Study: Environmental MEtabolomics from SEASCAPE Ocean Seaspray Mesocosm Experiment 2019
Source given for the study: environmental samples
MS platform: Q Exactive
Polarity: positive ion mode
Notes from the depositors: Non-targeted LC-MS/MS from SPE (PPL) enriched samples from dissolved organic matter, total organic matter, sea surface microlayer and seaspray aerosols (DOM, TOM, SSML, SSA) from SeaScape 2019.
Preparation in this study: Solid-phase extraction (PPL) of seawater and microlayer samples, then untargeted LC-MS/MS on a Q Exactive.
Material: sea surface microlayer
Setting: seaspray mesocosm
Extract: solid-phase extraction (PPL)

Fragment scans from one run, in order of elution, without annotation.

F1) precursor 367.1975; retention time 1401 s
{55.9523 <248>, 112.9020 <284>, 116.8982 <252>, 124.9371 <2756>, 127.1274 <277>, 142.9479 <2146>, 144.1376 <243>, 145.9061 <260>, 195.7694 <248>, 251.8962 <260>, 255.0730 <5312>, 256.0006 <263>, 273.0855 <389>, 367.1987 <9999>}

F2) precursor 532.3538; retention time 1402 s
{78.8854 <529>, 104.9998 <1445>, 227.1969 <668>, 311.9179 <568>, 319.1094 <3381>, 375.1707 <9999>, 431.2315 <723>, 434.3867 <704>, 447.4434 <668>}

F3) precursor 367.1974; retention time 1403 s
{66.0748 <246>, 68.9736 <244>, 84.0897 <300>, 95.0734 <287>, 124.9371 <3083>, 125.0806 <253>, 142.9474 <1817>, 163.0319 <297>, 208.8811 <253>, 214.9124 <296>, 255.0724 <5746>, 315.9562 <253>, 327.9519 <320>, 367.1984 <9999>}

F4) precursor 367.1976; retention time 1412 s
{71.9322 <265>, 73.8759 <258>, 115.8765 <218>, 124.9370 <2148>, 142.9478 <1487>, 142.9577 <285>, 170.1687 <250>, 255.0724 <4067>, 273.0821 <362>, 276.9055 <247>, 307.3513 <252>, 367.1983 <9999>}

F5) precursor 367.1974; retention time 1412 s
{50.9746 <221>, 57.0679 <221>, 124.0899 <218>, 124.9371 <2103>, 135.0381 <225>, 142.9474 <1468>, 255.0723 <4096>, 367.1986 <9999>}

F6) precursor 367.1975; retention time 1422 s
{57.0540 <326>, 96.0074 <361>, 115.9417 <295>, 124.9370 <2073>, 142.9474 <1638>, 202.9953 <318>, 255.0721 <3928>, 267.0588 <403>, 279.2704 <326>, 297.7752 <352>, 301.8131 <360>, 330.1281 <306>, 332.0002 <493>, 367.1985 <9999>}

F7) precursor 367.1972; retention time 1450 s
{52.9454 <459>, 68.9849 <446>, 88.9930 <449>, 112.9786 <514>, 116.1168 <521>, 124.9364 <1643>, 134.8399 <513>, 142.9472 <1754>, 161.8635 <455>, 221.8707 <454>, 251.8940 <508>, 255.0721 <3635>, 285.0445 <464>, 367.1983 <9999>}

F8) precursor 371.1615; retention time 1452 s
{83.9646 <566>, 114.0448 <607>, 255.0848 <1014>, 306.0193 <604>, 371.1628 <9999>}

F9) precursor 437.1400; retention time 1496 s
{191.0363 <5229>, 205.0521 <2407>, 207.0309 <3069>, 218.0600 <2412>, 219.0675 <6533>, 231.0693 <2583>, 232.0756 <9408>, 233.0831 <9999>, 246.0912 <7792>, 273.1157 <2478>, 274.1226 <2634>, 334.1670 <4455>, 414.1233 <2741>, 432.1342 <6108>}

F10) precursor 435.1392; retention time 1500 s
{267.0818 <727>, 269.0960 <829>, 285.0922 <676>, 351.0666 <672>, 367.0638 <1076>, 369.0819 <3137>, 379.0847 <596>, 387.0903 <643>, 389.1073 <3103>, 392.0943 <688>, 407.1180 <9999>, 412.1228 <3632>, 430.1328 <1932>, 435.1390 <913>}

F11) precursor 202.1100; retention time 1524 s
{120.0550 <906>, 161.0818 <9999>, 179.0929 <3789>, 202.1071 <1667>}

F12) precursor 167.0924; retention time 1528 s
{79.0538 <2571>, 81.0443 <464>, 95.0852 <505>, 107.0851 <976>, 121.1009 <970>, 122.0710 <4721>, 125.0818 <8178>, 139.0750 <801>, 139.0974 <3549>, 140.0815 <421>, 149.0230 <1632>, 149.0591 <514>, 150.0658 <1617>, 167.0941 <9999>}

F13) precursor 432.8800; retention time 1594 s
{64.9372 <580>, 91.8699 <562>, 96.0109 <619>, 98.9837 <9999>, 113.8515 <565>, 116.9933 <1340>, 162.8647 <540>, 186.9734 <693>, 210.9486 <867>, 269.7652 <527>, 302.2925 <721>, 330.1231 <583>, 340.7174 <735>, 348.2920 <579>}
